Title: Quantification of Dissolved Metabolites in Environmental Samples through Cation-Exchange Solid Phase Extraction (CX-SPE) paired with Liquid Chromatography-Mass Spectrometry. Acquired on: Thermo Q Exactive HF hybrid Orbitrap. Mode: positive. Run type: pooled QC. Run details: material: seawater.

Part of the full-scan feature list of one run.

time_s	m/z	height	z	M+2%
610	289.096	2.4e4	-	-
610	164.093	2.4e4	-	-
610	227.175	2.0e4	-	-
610	239.026	2.0e4	-	-
610	93.055	2.0e4	-	-
610	234.918	1.8e4	-	-
610	122.081	1.8e4	-	-
611	106.053	5.7e4	-	-
611	107.050	5.3e4	-	-
611	274.090	3.4e4	-	-
611	255.107	2.8e4	-	-
611	124.076	2.8e4	-	-
612	406.203	3.1e4	-	-
612	275.278	2.0e4	-	-
612	162.103	1.8e4	-	-
613	136.022	4.8e4	-	-
613	266.173	2.5e4	-	-
613	134.081	2.5e4	-	-
613	121.029	2.3e4	-	-
613	280.984	2.2e4	-	-
615	220.064	3.8e4	-	-
615	124.041	2.5e4	-	-
615	341.087	1.9e4	-	-
616	175.098	2.4e4	-	-
616	158.092	2.2e4	-	-
619	140.986	1.7e4	-	-
619	127.050	1.7e4	-	-
620	214.099	1.5e5	-	-
620	352.047	2.5e4	-	-
621	204.087	2.0e4	-	-
621	200.968	1.7e4	-	-
622	106.053	5.0e4	-	-
623	146.980	2.1e5	-	-
623	166.975	5.7e4	-	-
623	447.691	5.2e4	-	-
623	144.066	3.6e4	-	-
623	315.301	2.1e4	-	-
623	115.050	1.7e4	-	-
624	178.058	5.0e4	-	-
624	158.077	3.7e4	-	-
624	189.087	2.0e4	-	-
624	137.107	1.8e4	-	-
624	353.207	1.7e4	-	-
625	130.098	6.4e4	-	-
625	124.041	3.2e4	-	-
625	391.174	2.3e4	-	-
625	170.092	2.3e4	-	-
625	184.108	2.2e4	-	-
625	141.077	2.1e4	-	-
625	126.055	2.0e4	-	-
625	183.186	1.9e4	-	-
625	179.056	1.8e4	-	-
625	233.112	1.8e4	-	-
626	202.069	2.1e5	-	-
626	111.069	2.0e5	-	-
626	215.103	1.9e4	-	-
627	105.045	8.2e4	-	-
627	205.068	3.1e4	-	-
627	666.132	2.6e4	-	-
627	189.020	2.2e4	-	-
627	84.058	2.0e4	-	-
627	155.082	1.8e4	-	-
629	181.090	2.0e4	-	-
629	335.158	2.0e4	-	-
630	170.118	2.0e4	-	-
630	103.956	2.0e4	-	-
630	89.060	1.8e4	-	-
630	146.081	1.7e4	-	-
631	103.051	1.7e4	-	-
632	212.033	1.0e5	-	-
632	312.117	4.9e4	-	-
632	316.188	2.8e4	-	-
632	122.060	1.8e4	-	-
632	148.112	1.7e4	-	-
633	256.059	4.4e4	-	-
633	150.113	1.8e4	-	-
634	412.390	6.9e4	-	-
634	397.398	1.9e4	-	-
634	181.170	1.7e4	-	-
636	61.042	1.8e4	-	-
637	169.109	2.4e4	-	-
637	143.154	2.3e4	-	-
637	102.075	2.2e4	-	-
637	173.129	2.0e4	-	-
638	153.114	1.7e4	-	-
638	156.113	1.7e4	-	-
639	62.982	2.0e5	-	-
639	98.985	1.9e4	-	-
642	102.128	6.6e4	-	-
644	125.082	1.9e5	-	-
644	112.062	7.1e4	-	-
644	140.034	3.0e4	-	-
644	112.040	2.3e4	-	-
644	181.109	1.9e4	-	-
644	97.065	1.7e4	-	-
644	149.060	1.7e4	-	-
645	133.061	1.3e5	-	-
646	155.043	6.1e4	-	-
646	140.057	2.9e4	-	-
646	68.050	1.9e4	-	-
